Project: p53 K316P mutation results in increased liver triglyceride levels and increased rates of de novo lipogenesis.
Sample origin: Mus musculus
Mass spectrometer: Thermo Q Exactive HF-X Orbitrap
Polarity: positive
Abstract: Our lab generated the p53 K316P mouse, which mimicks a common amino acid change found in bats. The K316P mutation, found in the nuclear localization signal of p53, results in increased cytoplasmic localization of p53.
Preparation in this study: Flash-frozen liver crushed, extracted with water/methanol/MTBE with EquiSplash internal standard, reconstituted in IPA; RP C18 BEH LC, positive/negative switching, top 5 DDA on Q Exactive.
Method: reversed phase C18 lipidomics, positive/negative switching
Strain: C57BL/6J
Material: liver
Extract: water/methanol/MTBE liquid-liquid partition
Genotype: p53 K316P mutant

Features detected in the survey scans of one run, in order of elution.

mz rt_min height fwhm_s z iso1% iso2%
547.4497 12.60 1.7e6 6 - - -
675.5548 12.60 1.4e6 14 - - -
607.3918 12.60 1.3e6 14 - - -
200.1564 12.60 1.3e6 6 - - -
745.6325 12.60 1.3e6 21 - - -
537.4887 12.60 1.2e6 25 - - -
643.5285 12.60 1.1e6 17 - - -
860.7368 12.60 1.1e6 12 - - -
487.2321 12.60 9.6e5 6 - - -
477.3944 12.60 8.9e5 6 - - -
358.3686 12.60 8.6e5 23 - - -
489.3952 12.60 8.5e5 10 - - -
1036.7727 12.60 7.9e5 11 - - -
473.3460 12.60 7.6e5 8 - - -
646.6121 12.63 2.1e7 6 1 43 -
624.6299 12.63 1.5e7 7 1 42 -
851.6998 12.63 9.3e6 12 1 47 -
727.5863 12.63 7.2e6 7 1 49 -
804.6850 12.63 6.5e6 7 1 47 -
684.6287 12.63 6.0e6 6 1 38 -
690.6380 12.63 5.7e6 8 1 52 -
644.6355 12.63 4.2e6 10 1 44 -
863.6971 12.63 3.8e6 22 - - -
607.6231 12.63 3.5e6 7 - - -
867.6496 12.63 3.1e6 14 1 67 -
800.6787 12.63 3.1e6 7 - - -
716.6543 12.63 2.9e6 7 1 60 -
696.6147 12.63 2.6e6 12 1 55 -
805.6363 12.63 2.0e6 6 - - -
753.6018 12.63 2.0e6 11 1 50 -
425.3635 12.63 2.0e6 7 - - -
828.6861 12.63 1.8e6 6 - - -
701.5707 12.63 1.5e6 10 - - -
524.4590 12.63 1.5e6 11 - - -
883.6240 12.63 1.2e6 11 - - -
865.6932 12.63 1.2e6 12 - - -
652.5384 12.63 1.1e6 23 - - -
429.3195 12.63 1.1e6 7 - - -
283.2638 12.63 9.2e5 15 - - -
944.6846 12.63 7.8e5 10 - - -
